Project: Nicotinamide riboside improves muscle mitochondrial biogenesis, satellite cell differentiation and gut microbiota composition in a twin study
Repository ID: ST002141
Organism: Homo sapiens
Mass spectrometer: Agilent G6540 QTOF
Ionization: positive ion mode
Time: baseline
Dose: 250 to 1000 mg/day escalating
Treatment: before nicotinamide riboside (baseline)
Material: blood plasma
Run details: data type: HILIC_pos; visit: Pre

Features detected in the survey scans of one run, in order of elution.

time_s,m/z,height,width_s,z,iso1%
302,168.121,5.0e2,6,-,-
302,923.014,4.4e2,20,-,-
302,195.186,4.3e2,11,-,-
303,394.352,2.3e3,134,-,-
303,783.028,2.1e3,2,1,29
303,396.036,1.0e3,3,-,-
303,169.035,8.4e2,3,-,-
303,618.383,6.9e2,2,-,-
303,324.977,5.5e2,2,-,-
303,370.058,5.1e2,2,-,-
303,272.957,4.0e2,4,-,-
303,528.437,3.9e2,4,-,-
304,512.415,1.2e3,46,-,-
304,348.974,9.3e2,4,-,-
304,460.966,7.4e2,4,-,-
304,326.992,7.0e2,4,-,-
304,295.210,6.2e2,9,-,-
304,382.379,1.2e3,8,-,-
304,435.320,6.4e2,12,-,-
304,215.136,4.9e2,4,-,-
304,175.106,4.3e2,5,-,-
305,482.405,2.3e3,109,-,-
305,158.067,1.2e3,6,-,-
305,114.055,6.0e2,10,-,-
305,226.952,1.9e3,4,-,-
305,223.153,1.1e3,7,-,-
305,210.161,5.8e2,13,-,-
305,145.097,4.6e2,7,-,-
305,352.897,4.6e2,6,-,-
306,142.097,1.0e3,10,-,-
306,223.156,7.3e2,4,-,-
306,284.911,5.9e2,7,-,-
306,322.284,5.3e2,13,-,-
306,339.346,5.2e2,4,-,-
306,378.323,4.8e2,4,-,-
306,702.538,4.6e2,4,-,-
307,203.055,2.1e3,3,-,-
307,228.196,1.0e3,15,-,-
307,295.213,7.0e2,5,-,-
307,196.024,5.3e2,5,-,-
307,316.320,5.2e2,19,-,-
307,366.014,4.0e2,3,-,-
307,158.964,2.2e3,6,-,-
307,140.069,1.3e3,5,-,-
307,55.054,7.9e2,3,-,-
308,60.080,1.2e3,4,-,-
308,217.992,8.4e2,3,-,-
308,200.068,8.2e2,2,-,-
308,309.227,6.3e2,26,-,-
308,204.133,4.3e2,12,-,-
308,408.177,4.2e2,9,-,-
308,74.023,4.1e2,3,-,-
309,430.163,1.9e3,5,1,32
309,296.009,1.4e3,4,-,-
309,359.124,1.4e3,5,-,-
309,103.039,1.3e3,2,-,-
309,228.022,1.0e3,4,-,-
309,131.083,5.5e2,4,-,-
309,181.170,5.1e2,7,-,-
309,226.160,8.3e2,24,-,-
309,193.142,6.1e2,21,-,-
309,557.441,5.1e2,5,-,-
309,416.145,4.6e2,4,-,-
309,528.197,4.6e2,4,-,-
309,334.138,4.1e2,5,-,-
310,158.092,4.9e2,8,-,-
310,453.398,4.6e2,24,-,-
310,600.465,7.9e2,10,-,-
310,281.197,5.1e2,4,-,-
310,469.395,4.6e2,15,-,-
310,134.966,4.0e2,10,-,-
311,125.107,1.9e3,9,-,-
311,119.016,1.2e3,2,-,-
311,364.341,8.8e2,21,-,-
311,237.169,8.4e2,33,-,-
311,227.175,6.6e2,9,-,-
311,435.323,6.4e2,8,-,-
311,663.452,5.9e2,21,-,-
311,272.233,4.6e2,12,-,-
311,450.317,4.1e2,13,-,-
311,156.116,4.0e2,6,-,-
312,497.422,5.1e2,39,-,-
312,708.494,4.2e2,5,-,-
312,312.324,5.7e2,7,-,-
312,707.489,5.1e2,11,-,-
312,311.313,4.7e2,10,-,-
312,436.332,4.7e2,5,-,-
312,384.346,4.4e2,12,-,-
312,89.060,3.9e2,4,-,-
313,223.154,7.0e2,21,-,-
313,339.347,5.1e2,6,-,-
313,193.143,4.4e2,7,-,-
313,130.086,2.2e3,2,-,-
313,146.117,1.7e3,3,-,-
313,128.080,5.8e2,12,-,-
313,155.115,4.6e2,4,-,-
313,210.162,4.3e2,4,-,-
313,513.420,4.3e2,15,-,-
314,351.327,4.9e2,10,-,-
315,80.948,1.4e3,15,-,-
316,221.041,1.3e3,3,-,-
316,212.145,1.1e3,4,-,-
316,222.113,1.1e3,34,-,-
316,129.102,9.2e2,3,-,-
316,141.067,4.6e2,3,-,-
316,295.211,7.0e2,15,-,-
316,686.434,6.1e2,6,-,-
317,406.329,9.8e2,23,-,-
317,227.173,6.7e2,2,-,-
317,195.185,5.7e2,3,-,-
318,82.945,6.5e2,4,-,-
318,209.137,5.6e2,3,-,-
318,267.177,4.6e2,7,-,-
318,541.449,4.4e2,29,-,-
318,244.190,4.1e2,17,-,-
318,413.265,1.8e3,20,-,-
318,483.404,7.8e2,10,-,-
318,339.343,6.5e2,16,-,-
318,457.163,5.8e2,6,-,-
318,288.088,5.2e2,20,-,-
319,174.123,7.2e2,7,-,-
320,359.124,1.9e3,19,1,36
320,599.236,8.4e2,7,-,-
320,446.136,6.4e2,5,-,-
320,119.050,6.1e2,3,-,-
320,156.112,6.1e2,11,-,-
320,123.044,1.9e3,3,-,-
320,501.198,1.6e3,19,1,35
320,416.146,1.4e3,14,-,-
320,266.172,1.1e3,10,-,-
320,330.097,6.5e2,12,-,-
320,375.098,4.9e2,6,-,-
320,644.492,4.8e2,43,-,-
320,89.060,3.9e2,6,-,-
321,386.124,9.3e2,18,-,-
321,472.171,6.3e2,6,-,-
321,528.200,6.2e2,5,-,-
321,333.297,5.5e2,9,-,-
321,114.064,5.0e2,5,-,-
321,432.117,4.5e2,6,-,-
321,146.093,4.5e2,6,-,-
321,151.096,2.1e3,105,-,-
321,251.184,9.4e2,8,-,-
321,212.145,9.3e2,5,-,-
321,256.175,6.4e2,18,-,-
322,350.326,1.3e3,41,-,-
322,155.081,7.1e2,10,-,-
322,384.348,5.3e2,6,-,-
322,628.499,4.6e2,22,-,-
322,316.322,4.2e2,7,-,-
323,276.144,2.1e3,3,-,-
323,288.289,1.4e3,11,-,-
323,685.435,1.1e3,6,-,-
323,148.096,6.1e2,12,-,-
323,559.515,5.6e2,33,-,-
323,569.380,5.2e2,14,-,-
323,216.920,4.6e2,4,-,-
323,79.990,9.1e2,4,-,-
323,158.092,4.9e2,11,-,-
323,408.177,4.2e2,5,-,-
323,453.398,4.2e2,2,-,-
324,208.134,7.8e2,23,-,-
324,378.323,4.7e2,10,-,-
324,469.390,4.6e2,20,-,-
324,239.149,9.6e2,21,-,-
324,265.116,5.0e2,12,-,-
324,244.078,4.6e2,12,-,-
324,450.319,4.3e2,4,-,-
324,242.223,4.2e2,8,-,-
325,376.303,1.0e3,12,-,-
325,395.353,8.9e2,10,-,-
325,377.322,8.8e2,19,-,-
325,145.051,4.1e2,9,-,-
326,145.102,4.6e2,4,-,-
326,145.076,5.4e2,6,-,-
327,105.074,6.4e2,11,-,-
327,414.268,6.1e2,22,-,-
327,237.232,5.4e2,17,-,-
327,537.534,4.2e2,20,-,-
327,369.346,4.1e2,5,-,-
327,140.068,1.7e3,19,-,-
327,188.102,1.2e3,3,-,-
327,189.124,8.4e2,4,-,-
327,142.097,8.1e2,9,-,-
327,224.094,7.2e2,13,-,-
327,157.133,6.1e2,10,-,-
327,266.223,6.0e2,14,-,-
327,300.201,5.6e2,4,-,-
327,358.306,4.4e2,11,-,-
327,229.152,4.2e2,10,-,-
327,388.352,4.1e2,12,-,-
328,163.060,5.2e2,11,-,-
328,127.086,5.0e2,13,-,-
328,223.216,4.6e2,8,-,-
329,395.357,7.7e2,41,-,-
329,272.234,5.3e2,6,-,-
329,472.173,4.2e2,9,-,-
329,615.483,4.1e2,8,-,-
329,275.011,3.9e2,5,-,-
329,145.097,1.6e3,5,-,-
